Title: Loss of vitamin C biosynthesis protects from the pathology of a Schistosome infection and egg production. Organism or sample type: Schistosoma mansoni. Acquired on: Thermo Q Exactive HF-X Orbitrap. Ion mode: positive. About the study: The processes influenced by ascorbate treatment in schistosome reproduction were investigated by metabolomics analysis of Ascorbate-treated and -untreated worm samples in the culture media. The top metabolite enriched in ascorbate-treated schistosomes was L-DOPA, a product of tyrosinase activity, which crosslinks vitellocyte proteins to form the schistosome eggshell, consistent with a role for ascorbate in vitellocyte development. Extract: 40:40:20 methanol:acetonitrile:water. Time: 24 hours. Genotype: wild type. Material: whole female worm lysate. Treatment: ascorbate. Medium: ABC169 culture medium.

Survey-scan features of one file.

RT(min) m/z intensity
5.67 737.282 6.3e6
5.67 298.153 6.1e6
5.67 239.126 4.8e6
5.67 239.129 3.5e6
5.69 240.103 3.4e6
5.69 515.158 2.8e6
5.70 239.106 2.1e9
5.70 477.204 3.1e8
5.70 715.300 1.1e7
5.72 356.184 2.9e6
5.74 239.035 3.8e6
5.78 118.086 5.2e8
5.78 116.071 8.7e7
5.78 205.097 1.3e7
5.78 72.081 9.2e6
5.78 235.165 2.9e6
5.80 188.070 1.1e7
5.80 152.056 4.8e6
5.82 112.050 7.6e6
5.84 72.081 8.8e6
5.86 354.168 1.9e7
5.86 152.056 1.5e7
5.87 212.095 7.2e7
5.91 116.071 1.1e9
5.93 118.086 2.1e8
5.93 70.065 4.7e7
5.95 116.068 5.1e6
5.97 116.047 5.8e6
5.97 116.095 3.0e6
6.01 116.071 1.4e9
6.05 118.086 6.6e8
6.05 235.165 2.3e7
6.06 116.071 1.4e9
6.06 70.065 6.9e7
6.10 116.064 3.2e6
6.12 118.086 2.2e8
6.12 116.068 1.2e7
6.12 353.115 3.6e6
6.14 70.065 8.5e7
6.18 118.086 3.0e8
